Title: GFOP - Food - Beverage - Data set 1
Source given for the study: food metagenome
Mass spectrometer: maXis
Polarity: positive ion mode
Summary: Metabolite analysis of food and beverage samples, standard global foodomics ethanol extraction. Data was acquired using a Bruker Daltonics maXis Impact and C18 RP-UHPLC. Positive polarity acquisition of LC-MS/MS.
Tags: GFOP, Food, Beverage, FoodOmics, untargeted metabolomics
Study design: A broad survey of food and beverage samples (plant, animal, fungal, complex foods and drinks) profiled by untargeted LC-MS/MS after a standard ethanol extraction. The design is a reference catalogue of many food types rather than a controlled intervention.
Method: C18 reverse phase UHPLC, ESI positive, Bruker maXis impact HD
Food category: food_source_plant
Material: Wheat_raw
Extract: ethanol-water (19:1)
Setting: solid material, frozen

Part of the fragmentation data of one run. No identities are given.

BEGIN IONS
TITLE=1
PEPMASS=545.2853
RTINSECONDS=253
545.285 999
542.279 293
542.775 191
393.197 72
349.185 67
133.088 65
543.280 61
337.111 50
89.052 49
437.236 46
END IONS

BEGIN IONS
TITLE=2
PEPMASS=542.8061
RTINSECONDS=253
133.084 999
305.152 602
END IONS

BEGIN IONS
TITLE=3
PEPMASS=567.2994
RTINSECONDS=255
567.297 999
564.289 278
564.795 244
133.087 191
565.294 135
349.184 61
89.060 53
END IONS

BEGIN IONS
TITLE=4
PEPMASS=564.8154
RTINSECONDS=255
133.084 999
393.206 568
437.231 455
END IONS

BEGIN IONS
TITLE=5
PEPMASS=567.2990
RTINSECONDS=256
567.300 999
564.292 196
564.793 133
133.085 92
349.184 79
565.296 57
393.212 56
89.060 55
END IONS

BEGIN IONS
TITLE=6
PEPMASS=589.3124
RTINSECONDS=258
589.311 999
586.802 217
586.305 190
587.301 75
393.207 49
177.111 39
349.180 38
133.084 37
89.063 32
587.798 31
243.123 31
144.078 29
586.057 26
558.023 25
END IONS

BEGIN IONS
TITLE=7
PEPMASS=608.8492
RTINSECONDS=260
89.059 999
133.087 897
437.231 608
607.297 368
END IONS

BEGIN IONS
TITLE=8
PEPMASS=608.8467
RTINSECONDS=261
333.059 999
89.060 901
393.209 896
133.086 847
481.259 717
155.071 440
END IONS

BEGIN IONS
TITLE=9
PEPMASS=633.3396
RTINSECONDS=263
633.338 999
630.330 217
630.836 116
631.337 90
333.061 74
349.185 74
481.260 61
305.159 55
437.238 53
287.151 46
311.084 40
393.198 36
END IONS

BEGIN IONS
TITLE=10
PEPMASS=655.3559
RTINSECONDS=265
655.351 999
652.342 155
652.841 131
349.179 57
653.340 56
653.836 52
133.087 50
437.233 40
177.113 39
305.157 36
622.024 36
89.060 34
END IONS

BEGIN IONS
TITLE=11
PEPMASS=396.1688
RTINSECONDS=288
135.080 999
209.116 662
208.074 346
180.062 338
193.071 117
136.083 110
217.081 100
210.119 91
171.057 88
199.068 85
189.066 81
107.050 49
207.032 41
191.103 40
202.074 38
184.063 37
112.991 33
211.122 32
198.071 32
161.096 30
190.063 30
174.058 22
131.003 21
225.044 21
END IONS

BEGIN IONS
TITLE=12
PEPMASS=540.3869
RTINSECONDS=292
143.117 999
285.228 931
311.210 186
286.228 173
453.317 105
144.116 73
117.139 62
230.185 53
256.164 50
END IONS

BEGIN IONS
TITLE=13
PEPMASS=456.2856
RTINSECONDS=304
372.226 999
373.230 163
372.177 61
143.120 43
456.285 41
391.750 39
326.218 29
391.247 26
END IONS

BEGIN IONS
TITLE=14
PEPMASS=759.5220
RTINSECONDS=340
759.521 999
475.299 240
449.321 77
476.302 57
307.208 47
591.441 33
450.320 20
397.133 19
592.429 17
617.401 12
308.213 10
END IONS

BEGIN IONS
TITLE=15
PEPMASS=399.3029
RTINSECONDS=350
143.117 999
285.227 152
144.121 109
100.110 67
117.138 58
126.093 38
286.236 32
311.212 31
203.171 28
END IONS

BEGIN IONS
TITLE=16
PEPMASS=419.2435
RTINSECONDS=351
135.080 999
209.117 706
210.119 108
136.083 96
107.050 45
161.094 22
251.167 22
END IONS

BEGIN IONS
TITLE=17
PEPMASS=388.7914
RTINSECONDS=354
143.117 999
144.121 118
88.075 117
285.228 103
229.108 63
237.199 48
125.017 48
126.093 46
145.045 40
350.242 39
206.947 38
END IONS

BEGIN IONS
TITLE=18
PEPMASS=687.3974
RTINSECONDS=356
143.118 999
311.208 699
687.398 344
209.117 197
312.212 159
519.304 150
285.223 108
520.316 71
210.118 47
135.080 41
144.125 40
207.098 39
253.142 31
END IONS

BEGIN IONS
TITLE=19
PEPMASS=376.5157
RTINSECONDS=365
292.204 999
302.186 850
293.188 613
209.130 611
303.186 346
275.174 224
210.117 217
208.145 186
294.187 182
END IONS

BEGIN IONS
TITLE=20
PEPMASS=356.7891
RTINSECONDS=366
213.124 999
143.118 682
187.145 300
170.116 187
214.124 137
216.232 123
126.090 105
100.113 64
355.239 55
88.041 50
215.121 49
83.087 44
END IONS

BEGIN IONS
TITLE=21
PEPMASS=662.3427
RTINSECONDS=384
209.117 999
135.080 804
493.259 567
325.179 228
494.262 182
210.121 150
136.083 89
173.096 88
326.184 62
191.106 39
495.267 27
107.050 25
622.028 23
END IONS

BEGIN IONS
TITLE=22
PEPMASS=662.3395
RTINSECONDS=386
209.117 999
135.080 957
493.258 479
325.177 183
494.260 169
173.095 139
210.119 126
622.028 93
136.083 91
326.188 50
191.106 47
147.078 46
143.122 37
107.047 33
END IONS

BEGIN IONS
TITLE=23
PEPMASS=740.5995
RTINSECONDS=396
740.602 999
213.123 465
456.379 457
497.344 370
285.229 172
457.384 94
498.340 69
143.118 66
244.262 66
214.125 58
329.257 40
355.239 33
286.225 28
330.261 19
187.148 18
499.349 17
430.399 17
169.136 16
427.340 16
497.277 15
END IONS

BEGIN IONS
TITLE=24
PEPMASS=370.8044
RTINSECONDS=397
213.123 999
143.118 747
187.143 299
170.117 191
244.263 135
214.127 113
126.090 82
100.112 76
144.122 59
355.233 50
88.040 48
285.227 43
98.096 32
83.086 29
215.129 22
188.146 22
286.761 22
END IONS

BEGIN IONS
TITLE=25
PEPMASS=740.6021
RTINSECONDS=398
740.600 999
497.344 420
213.124 250
285.230 145
498.352 117
456.376 115
143.118 83
187.143 61
214.125 31
329.253 30
371.162 29
457.382 29
END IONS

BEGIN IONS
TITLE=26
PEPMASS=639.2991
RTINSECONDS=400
639.299 999
637.527 262
394.270 251
395.274 62
307.237 34
307.203 34
244.263 28
88.040 24
308.205 15
396.280 10
550.453 10
188.087 8
337.272 7
143.119 7
308.245 6
270.271 6
285.231 6
88.075 5
637.423 5
END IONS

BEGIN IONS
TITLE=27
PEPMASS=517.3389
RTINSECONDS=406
273.181 999
184.073 233
213.122 224
187.144 191
231.133 140
274.183 124
244.264 115
170.117 106
143.119 36
275.184 29
270.278 27
169.097 23
125.001 20
END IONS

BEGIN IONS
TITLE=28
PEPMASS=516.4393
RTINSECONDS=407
273.181 999
516.437 320
187.144 251
143.117 201
213.123 197
274.182 143
231.132 139
170.118 95
244.264 79
285.229 43
184.070 37
100.111 34
214.125 26
169.095 25
126.088 23
245.268 23
END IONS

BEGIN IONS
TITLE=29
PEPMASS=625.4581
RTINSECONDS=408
622.029 999
623.032 230
540.006 117
477.990 50
558.016 46
393.969 30
475.993 29
541.007 23
455.986 22
END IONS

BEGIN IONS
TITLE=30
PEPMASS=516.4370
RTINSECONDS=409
184.073 999
143.118 696
285.228 235
104.107 175
311.208 96
203.175 81
124.999 77
144.121 62
286.230 51
427.337 44
502.330 44
117.138 39
100.112 37
337.272 34
258.109 34
86.097 32
259.250 30
273.182 27
126.090 27
185.077 26
345.287 25
312.213 23
END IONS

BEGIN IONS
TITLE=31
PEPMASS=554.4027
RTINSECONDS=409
143.117 999
285.230 652
311.207 230
427.337 214
286.234 120
356.279 112
453.319 99
259.251 95
203.177 80
117.138 70
144.122 59
356.794 57
401.363 56
440.325 56
126.087 52
272.240 50
312.211 47
END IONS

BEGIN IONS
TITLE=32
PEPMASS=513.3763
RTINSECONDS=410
143.117 999
285.228 414
311.207 167
144.122 99
286.231 98
203.175 93
117.139 67
345.287 58
427.336 55
428.343 47
100.112 42
371.264 40
259.249 35
453.321 35
201.184 28
346.287 26
161.130 26
312.206 23
260.253 22
431.321 21
END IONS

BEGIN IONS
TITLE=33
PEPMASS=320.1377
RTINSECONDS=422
275.080 999
257.070 489
203.022 398
185.011 263
221.032 195
276.083 115
293.090 105
320.142 105
167.002 96
111.044 86
229.090 79
193.060 64
202.067 61
258.074 60
239.062 51
129.050 50
259.078 48
220.083 46
95.085 42
141.024 41
294.094 41
88.074 37
180.070 37
311.117 36
END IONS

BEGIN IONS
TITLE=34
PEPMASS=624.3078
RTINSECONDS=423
624.308 999
622.029 823
540.006 92
558.017 34
477.989 33
475.994 21
393.971 18
455.988 17
END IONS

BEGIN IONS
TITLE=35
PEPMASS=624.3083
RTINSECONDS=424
622.029 999
624.307 142
540.006 111
477.990 44
558.016 37
475.994 26
393.969 25
455.987 24
END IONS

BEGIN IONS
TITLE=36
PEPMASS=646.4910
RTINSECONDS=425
237.196 999
297.253 712
324.263 554
646.492 484
350.244 383
255.206 357
238.179 330
559.424 235
88.077 198
177.162 178
499.363 176
298.256 170
325.267 157
307.240 136
586.431 130
560.425 107
194.191 87
239.182 86
220.169 69
211.214 64
351.251 64
500.375 55
587.436 52
644.017 49
121.102 46
473.388 41
95.086 41
308.237 30
END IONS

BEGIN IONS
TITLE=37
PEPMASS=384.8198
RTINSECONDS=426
213.123 999
143.117 797
187.143 250
272.294 187
170.118 114
214.126 95
100.112 82
126.091 82
285.229 62
144.121 60
273.296 45
88.040 35
355.230 34
98.099 33
83.086 32
215.125 28
311.208 21
356.240 21
230.217 21
END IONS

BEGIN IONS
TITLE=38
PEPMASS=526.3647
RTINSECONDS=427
143.117 999
453.318 651
479.299 462
285.228 200
369.274 175
454.323 162
311.208 136
480.302 133
436.294 124
184.074 114
203.175 107
117.139 100
427.340 96
298.217 94
455.325 89
369.779 79
212.105 72
144.120 61
345.282 60
130.023 54
100.110 49
483.849 44
483.341 44
126.089 39
410.323 39
204.175 38
382.263 35
480.235 32
END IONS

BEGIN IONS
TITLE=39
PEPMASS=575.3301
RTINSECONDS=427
575.331 999
89.061 13
133.086 10
END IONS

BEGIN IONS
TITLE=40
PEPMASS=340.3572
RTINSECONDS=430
155.144 999
120.102 601
102.091 263
212.236 245
300.326 238
113.098 172
156.147 168
340.360 147
186.220 115
298.308 70
268.297 66
125.016 52
95.087 52
109.095 48
END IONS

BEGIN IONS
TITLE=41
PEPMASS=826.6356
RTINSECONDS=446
826.637 999
226.253 570
213.124 287
415.294 219
227.258 80
598.491 62
600.473 62
228.230 49
614.510 49
143.118 47
311.207 46
187.143 38
456.386 37
214.124 36
329.254 32
615.528 30
END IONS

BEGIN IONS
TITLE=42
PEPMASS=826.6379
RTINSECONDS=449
826.638 999
226.253 707
598.489 206
213.124 180
227.256 101
415.293 86
599.498 67
614.520 46
187.144 31
456.379 29
412.355 25
416.291 22
311.212 21
373.245 19
355.231 18
214.129 16
END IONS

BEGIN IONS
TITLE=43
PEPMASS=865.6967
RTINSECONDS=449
865.701 999
407.376 156
629.515 128
433.353 125
390.346 59
408.376 43
669.544 39
630.514 39
655.493 38
434.350 37
211.216 35
459.337 25
656.494 20
197.166 16
END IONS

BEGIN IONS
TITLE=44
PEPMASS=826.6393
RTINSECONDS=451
826.641 999
226.252 684
598.489 266
213.122 155
227.255 131
415.290 116
599.505 82
456.381 60
412.348 53
187.141 49
228.259 48
707.435 41
614.516 38
203.052 27
373.249 27
245.143 24
355.238 24
143.117 23
416.288 23
184.072 23
311.212 23
END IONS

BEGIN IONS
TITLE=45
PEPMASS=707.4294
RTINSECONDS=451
707.431 999
621.396 135
622.399 53
535.360 52
665.386 20
536.364 17
666.365 8
623.403 5
END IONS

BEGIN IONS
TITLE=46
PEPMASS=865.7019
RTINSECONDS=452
865.701 999
407.373 160
433.353 123
629.512 112
390.349 58
408.374 52
655.487 50
434.359 38
211.218 31
459.335 30
630.508 29
669.537 26
154.159 17
197.162 15
416.329 15
656.495 15
237.192 14
670.548 13
391.347 12
460.325 11
435.361 10
862.556 10
409.376 10
417.337 10
END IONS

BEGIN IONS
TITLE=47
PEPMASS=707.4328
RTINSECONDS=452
707.431 999
621.395 168
622.397 53
535.365 43
665.387 22
644.010 14
536.368 13
332.329 12
143.116 11
291.233 10
END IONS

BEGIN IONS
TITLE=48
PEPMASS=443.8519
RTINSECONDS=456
213.122 999
143.117 795
187.144 337
244.261 263
441.266 150
144.120 141
286.759 116
170.115 115
100.111 100
430.399 98
165.134 88
441.769 86
214.128 76
203.177 62
431.405 60
287.263 55
169.132 49
236.183 42
83.086 42
END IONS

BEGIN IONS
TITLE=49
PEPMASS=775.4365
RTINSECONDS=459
775.436 999
772.490 24
771.486 13
773.492 6
396.706 6
396.203 5
END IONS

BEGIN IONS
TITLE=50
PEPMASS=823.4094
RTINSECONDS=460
823.409 999
END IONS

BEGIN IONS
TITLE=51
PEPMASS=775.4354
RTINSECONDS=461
775.438 999
772.490 56
771.487 33
773.492 16
184.074 8
END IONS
